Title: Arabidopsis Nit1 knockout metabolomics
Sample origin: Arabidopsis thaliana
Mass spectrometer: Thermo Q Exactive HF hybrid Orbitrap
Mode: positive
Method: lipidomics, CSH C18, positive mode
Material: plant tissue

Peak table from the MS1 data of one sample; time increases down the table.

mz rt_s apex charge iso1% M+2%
481.3681 189 6.2e5 - - -
812.5065 189 5.8e5 - - -
214.1057 189 5.6e5 - - -
655.4191 189 1.3e6 1 34 -
650.4641 189 1.3e6 1 41 -
708.5180 189 9.1e5 - - -
770.5337 189 6.3e5 - - -
437.2669 190 4.6e6 1 19 3
600.4178 190 4.1e6 - - -
826.5607 190 3.8e6 1 55 15
783.4666 190 3.5e6 1 48 -
1149.3407 190 2.4e6 1 16 -
623.4081 190 2.2e6 - - -
778.5095 190 1.2e6 - - -
786.5295 190 8.2e5 1 40 -
485.3610 190 7.5e5 - - -
1148.6734 190 7.5e5 - - -
140.0684 190 6.2e5 - - -
483.2635 190 6.0e5 - - -
265.2529 190 5.8e5 - - -
1149.0060 190 2.5e6 - - -
1149.6758 190 1.5e6 - - -
826.5212 191 2.6e6 1 41 16
567.4421 191 6.7e5 - - -
844.4970 191 6.3e5 1 63 -
428.7890 191 6.5e5 2 62 -
852.5766 192 2.7e6 1 52 15
359.3161 192 1.5e6 - - -
822.5661 192 1.3e6 1 53 -
787.4936 192 1.3e6 1 37 18
341.3058 192 6.8e5 - - -
803.4934 192 5.8e5 - - -
599.4103 192 1.1e6 - - -
523.3613 192 7.6e5 1 34 -
150.3536 192 6.3e5 - - -
385.3107 192 6.1e5 1 29 -
407.3678 192 5.7e5 - - -
828.4944 193 2.0e6 - - -
413.2668 193 1.3e6 1 31 -
833.4501 193 6.2e5 1 52 -
324.2174 193 3.3e6 1 21 -
666.4718 193 3.0e6 1 36 -
301.1413 193 2.3e6 1 20 -
436.3427 193 1.9e6 1 33 -
722.4769 193 1.1e6 1 39 -
688.4543 193 9.8e5 1 38 -
624.4116 193 7.5e5 - - -
796.5499 193 4.3e6 1 45 -
922.5795 193 8.4e5 1 59 -
818.5299 193 7.5e5 1 43 -
441.7968 194 1.8e6 2 63 -
830.5554 194 1.7e6 1 50 16
433.7993 194 1.2e6 2 58 -
410.7785 194 9.4e5 2 58 -
975.5661 194 6.0e5 1 60 -
181.1225 194 2.4e6 1 12 -
806.4572 194 1.4e6 1 51 13
820.5498 194 1.3e6 1 58 -
190.6252 194 7.0e5 - - -
441.3733 194 5.8e5 - - -
812.5447 195 3.8e6 1 40 12
783.4668 195 1.4e6 - - -
190.6196 195 1.0e6 - - -
527.3377 195 1.0e6 1 47 -
819.4437 195 6.2e5 - - -
778.5087 195 6.1e5 1 43 -
786.5283 195 5.7e5 - - -
829.5088 195 3.9e6 1 50 16
848.5813 195 3.8e6 1 54 16
794.5341 195 3.3e6 1 43 -
810.5284 195 1.7e6 1 47 -
600.4177 196 3.0e6 - - -
489.3135 196 1.5e6 1 25 -
298.3110 196 1.2e6 - - -
822.5258 196 6.7e5 - - -
267.2686 196 5.3e6 1 20 -
285.2792 196 1.3e6 - - -
249.2582 196 7.4e5 - - -
397.2719 196 5.2e6 1 25 -
557.4436 196 1.8e6 2 63 -
736.5978 196 9.8e5 2 94 -
723.6330 196 5.7e5 - - -
611.4679 197 3.4e6 1 42 -
808.5584 197 3.3e6 1 51 -
776.5085 197 3.2e6 1 41 -
780.5253 197 3.1e6 1 47 23
682.4671 197 2.9e6 1 26 -
589.4109 197 1.9e6 1 32 -
773.5197 197 1.9e6 1 41 16
772.5122 197 1.5e6 - - -
623.4077 197 1.1e6 1 43 -
629.4029 197 1.0e6 - - -
140.0684 197 9.5e5 - - -
365.3239 197 7.9e5 - - -
284.2953 197 6.9e5 - - -
770.5345 197 6.5e5 1 27 -
736.4927 197 3.0e6 1 56 12
785.4823 197 2.3e6 1 55 -
790.5580 197 1.3e6 1 45 24
744.5187 197 1.0e6 - - -
394.3688 197 9.4e5 - - -
420.7737 197 7.9e5 2 51 -
420.2903 197 6.8e5 - - -
801.5775 197 6.2e5 - - -
335.2588 197 5.6e5 - - -
798.5664 198 2.6e6 1 49 17
787.4970 198 1.1e6 - - -
758.4730 198 7.9e5 1 76 22
412.7764 198 6.7e5 - - -
567.4207 198 2.8e6 1 44 8
449.2860 198 1.4e6 1 24 -
232.1199 198 1.1e6 - - -
856.5718 198 1.0e6 1 47 17
358.3086 198 8.0e5 - - -
381.3846 199 7.0e5 - - -
332.2953 199 6.4e5 - - -
817.4719 199 7.8e5 1 48 -
441.7969 199 8.3e5 - - -
141.0006 200 3.6e6 - - -
219.0479 200 6.2e5 - - -
628.1960 200 1.7e6 1 54 43
730.4671 200 1.6e6 1 46 -
131.1631 200 1.1e6 - - -
815.5286 200 5.8e5 1 48 -
177.0913 201 4.7e6 1 12 -
255.2322 201 3.5e6 1 17 -
377.2693 201 2.6e6 1 29 -
882.5874 201 1.0e6 1 45 17
479.3529 201 3.7e6 1 35 -
413.3421 201 1.7e6 1 34 -
519.3456 201 1.2e6 1 36 -
542.4217 201 7.2e5 1 45 -
419.3315 201 5.8e5 - - -
312.3266 202 1.7e6 1 18 -
401.3421 202 1.2e6 1 35 -
301.1415 202 4.2e6 - - -
324.2175 202 4.0e6 1 22 -
583.3954 202 9.1e5 1 40 -
447.3839 202 6.8e5 1 31 -
813.5137 203 6.3e5 - - -
854.5924 204 2.0e6 1 54 19
302.1450 204 7.7e5 1 16 -
686.4769 204 5.7e5 1 46 -
798.5651 204 1.7e6 1 41 12
840.5400 204 1.5e6 1 52 14
765.4565 204 9.1e5 1 46 -
366.2644 204 7.3e5 - - -
256.2277 204 6.5e5 - - -
814.5603 204 1.8e6 1 51 13
411.7866 204 1.1e6 1 11 -
776.5090 204 8.0e5 1 39 -
583.4161 204 7.3e5 - - -
846.5146 205 7.0e5 - - -
336.2326 205 6.9e5 - - -
312.3265 205 6.5e5 1 16 -
772.5499 205 4.3e6 1 44 11
794.5328 205 9.4e5 1 55 -
830.5109 205 7.7e5 1 77 -
924.5953 205 7.2e5 1 47 -
442.8046 206 1.7e6 2 47 -
434.8068 206 1.6e6 2 30 -
300.1450 206 9.4e5 - - -
324.3266 206 6.4e5 - - -
789.5129 206 4.8e6 1 50 13
784.5585 206 1.7e6 - - -
730.4675 206 1.0e6 - - -
587.4674 206 6.9e5 - - -
145.1014 206 6.4e5 - - -
135.1169 206 6.2e5 - - -
678.4945 206 5.5e5 - - -
219.1744 206 5.5e5 - - -
533.4147 207 5.7e6 1 51 -
137.8536 207 5.2e6 - - -
459.3623 207 4.9e6 1 38 -
850.5961 207 4.6e6 1 65 14
788.5447 207 4.2e6 1 43 7
137.8571 207 3.4e6 - - -
796.5500 207 3.2e6 1 48 -
492.4047 207 3.0e6 1 42 -
345.2583 207 2.7e6 1 33 -
549.4110 207 2.7e6 1 56 -
307.2425 207 2.6e6 1 24 -
167.0341 207 2.4e6 - - -
627.4784 207 2.4e6 1 45 -
822.5661 207 2.3e6 1 38 -
138.1044 207 2.2e6 - - -
429.3161 207 2.0e6 1 30 -
875.6321 207 1.9e6 2 104 -
175.1483 207 1.6e6 - - -
138.1078 207 1.5e6 - - -
261.1488 207 1.4e6 - - -
435.3222 207 1.2e6 1 30 -
121.0286 207 1.2e6 - - -
471.3626 207 1.2e6 - - -
1119.8541 207 1.2e6 1 100 -
333.2580 207 1.1e6 - - -
128.0621 207 1.0e6 - - -
133.1014 207 9.5e5 - - -
464.3736 207 9.4e5 - - -
321.2580 207 7.9e5 - - -
141.0700 207 7.6e5 - - -
233.1124 207 7.5e5 - - -
209.0810 207 7.4e5 - - -
129.0699 207 6.7e5 - - -
267.2111 207 6.5e5 - - -
411.3051 207 6.1e5 - - -
412.2878 207 6.0e5 - - -
591.4178 207 4.5e6 2 57 -
803.5442 207 7.3e5 - - -
595.4152 207 5.6e5 - - -
770.5341 208 3.7e6 1 47 -
812.5446 208 1.8e6 1 58 -
425.2955 208 1.3e6 - - -
341.2844 208 8.8e5 - - -
191.0705 208 7.7e5 - - -
834.5275 208 7.0e5 - - -
724.4920 208 6.4e5 - - -
214.1019 208 1.3e6 - - -
792.5169 208 5.6e5 - - -
409.2725 208 7.2e5 - - -
129.0553 209 2.6e6 - - -
424.7942 209 2.5e6 - - -
241.1801 209 2.3e6 - - -
472.4366 209 1.6e6 1 39 -
147.0655 209 1.3e6 - - -
444.4049 209 1.1e6 - - -
883.4631 209 8.5e5 1 49 -
799.5690 209 8.0e5 - - -
354.3372 209 6.9e5 - - -
848.5815 209 4.8e6 1 49 -
861.4808 209 2.7e6 1 70 -
877.4856 209 1.2e6 1 54 10
394.3682 209 8.4e5 - - -
824.5433 209 7.4e5 1 41 -
486.4313 209 6.6e5 1 33 -
826.5670 209 6.0e5 1 71 -
884.5565 209 5.9e5 - - -
614.4932 209 5.8e5 1 47 -
855.5034 210 4.5e6 - - -
782.5407 210 1.5e6 1 54 -
712.4926 210 1.0e6 - - -
550.4172 210 9.6e5 - - -
584.4219 210 8.7e5 - - -
836.5856 210 5.9e5 1 54 -
796.5498 210 2.1e6 1 47 -
413.7839 210 1.6e6 2 47 -
421.7812 210 1.4e6 2 54 -
754.5029 210 6.1e5 - - -
774.5655 210 3.5e6 1 47 10
688.5003 210 8.2e5 - - -
816.5379 210 7.5e5 - - -
764.5324 211 3.3e6 1 45 -
557.4210 211 2.8e6 1 36 -
782.4994 211 2.3e6 1 52 14
298.3108 211 1.7e6 - - -
477.4099 211 1.0e6 1 43 -
216.0950 211 6.3e5 - - -
429.7970 211 5.8e5 2 48 -
307.2272 211 5.7e5 - - -
415.3575 211 3.1e6 1 31 -
832.5714 211 2.6e6 1 56 10
403.7707 211 1.4e6 2 51 -
593.4579 211 1.1e6 1 46 -
787.4537 211 8.8e5 1 52 16
757.4297 211 7.4e5 1 41 -
312.3265 212 1.9e6 1 20 -
760.4898 212 1.6e6 1 48 14
368.4256 212 1.0e6 1 29 -
846.5264 212 5.7e5 - - -
806.5353 212 3.3e6 1 46 -
813.5135 212 3.2e6 1 51 21
301.1413 212 3.0e6 1 14 -
413.2667 212 2.7e6 1 25 -
780.4817 212 1.1e6 1 39 -
728.4873 212 9.2e5 1 36 -
131.1626 213 1.2e6 - - -
597.4133 213 5.9e5 - - -
479.3739 213 1.5e6 1 27 -
187.6235 213 1.5e6 - - -
770.5334 213 1.1e6 1 49 -
187.6289 213 9.9e5 - - -
187.8743 213 6.8e5 - - -
884.6022 214 2.5e6 1 44 15
409.3791 214 1.4e6 - - -
393.2911 214 5.8e5 - - -
685.4435 214 6.9e5 1 68 -
954.6163 214 2.1e6 1 54 23
231.6420 214 1.8e6 2 16 -
231.6494 214 1.2e6 - - -
947.5143 214 1.1e6 1 52 -
335.2585 214 1.1e6 1 31 -
307.2272 214 1.1e6 - - -
231.8927 214 9.4e5 - - -
567.4415 214 9.0e5 - - -
159.0305 214 8.1e5 - - -
231.9002 214 5.8e5 - - -
953.5956 214 5.8e5 - - -
408.7734 215 1.3e6 2 54 -
828.5397 215 1.1e6 1 49 -
454.1090 215 1.1e6 1 31 75
816.5397 215 9.9e5 1 52 22
782.5342 215 9.4e5 1 49 -
232.8806 215 7.1e5 - - -
427.3577 215 3.0e6 1 34 -
830.5916 215 2.5e6 1 44 11
364.3580 215 2.1e6 1 22 -
297.2792 215 1.6e6 1 25 -
800.5446 215 1.0e6 1 47 -
156.1134 215 8.7e5 - - -
494.3846 215 8.2e5 1 32 -
214.0804 216 1.1e6 - - -
476.4317 216 8.6e5 1 33 -
812.5057 216 1.7e6 - - -
453.3556 216 7.8e5 1 28 -
436.3426 216 3.4e6 - - -
301.1413 216 2.9e6 1 18 -
473.3186 216 2.6e6 1 30 -
413.2667 216 2.3e6 1 26 -
324.3265 216 1.1e6 1 20 -
560.4239 216 6.4e5 1 47 -
665.4012 216 5.5e5 1 32 -
597.4135 217 5.2e6 1 39 10
324.2174 217 4.1e6 1 19 -
395.3678 217 3.3e6 1 29 -
592.4581 217 2.8e6 1 40 9
1171.8376 217 1.5e6 1 90 39
796.5475 217 9.3e5 1 42 -
366.2644 217 9.0e5 1 29 -
791.5641 217 8.2e5 - - -
567.4204 217 8.0e5 - - -
774.5657 217 3.9e6 1 43 11
784.5133 217 3.3e6 1 46 15
595.4730 217 2.1e6 1 39 -
789.4694 217 1.8e6 1 51 13
694.5034 217 1.4e6 1 39 -
463.3789 217 9.1e5 - - -
845.5039 217 8.9e5 1 42 -
864.5369 217 5.6e5 1 51 -
351.2688 218 3.9e6 1 25 -
842.5552 218 2.2e6 1 47 14
806.5077 218 4.3e6 1 49 16
708.4614 218 3.5e6 1 47 10
826.5971 218 3.0e6 1 51 10
430.8047 218 1.4e6 2 46 -
811.4635 218 1.2e6 1 45 10
732.4830 218 8.9e5 1 31 -
900.5947 218 7.2e5 1 48 -
730.4427 218 7.1e5 - - -
840.5416 218 6.5e5 1 51 -
533.3847 218 6.3e5 1 24 -
762.5165 219 4.7e6 1 54 20
422.8072 219 9.4e5 2 44 -
955.5931 219 6.2e5 1 46 -
214.1020 219 1.0e6 - - -
583.4369 219 5.9e5 1 30 -
827.4696 219 1.3e6 1 53 -
545.4574 220 2.8e6 1 40 9
822.5143 220 1.9e6 1 58 -
479.3738 220 1.2e6 1 32 -
805.4873 220 1.1e6 - - -
214.0641 220 6.8e5 - - -
794.5333 220 5.7e5 1 54 -
788.5449 220 5.2e6 1 52 -
772.5497 220 4.5e6 1 52 -
383.3999 220 4.1e6 1 26 -
832.5261 220 2.7e6 1 48 -
776.5237 220 2.5e6 1 45 -
950.6367 220 2.0e6 1 61 14
355.3684 220 1.6e6 1 31 -
321.3155 220 1.6e6 1 27 -
382.3798 220 1.3e6 1 24 -
770.5346 220 1.0e6 1 44 -
688.4923 220 9.7e5 1 51 -
810.5250 220 8.8e5 1 70 -
168.9161 220 7.2e5 - - -
768.5146 220 6.8e5 - - -
398.3745 220 6.6e5 1 15 -
476.3293 220 6.5e5 - - -
820.5499 221 4.7e6 1 59 23
410.7785 221 3.2e6 2 47 -
697.6595 221 2.5e6 1 54 -
571.4370 221 2.0e6 1 39 -
800.5443 221 1.5e6 1 55 -
571.4729 221 1.4e6 1 37 -
848.5307 221 1.2e6 1 60 -
710.4999 221 6.8e5 - - -
853.4857 221 6.6e5 1 39 -
774.5648 221 3.4e6 1 50 14
425.8019 221 3.2e6 2 52 -
952.5995 221 1.3e6 1 51 -
791.5288 222 4.7e6 1 46 16
957.5559 222 1.9e6 1 57 20
714.5085 222 1.1e6 1 36 -
787.5780 222 8.2e5 - - -
761.4975 222 4.2e6 1 44 -
783.4795 222 2.0e6 1 61 -
589.4834 222 1.4e6 1 40 -
778.5230 222 1.4e6 1 49 -
890.5892 222 8.6e5 1 63 -
435.3474 223 1.7e6 - - -
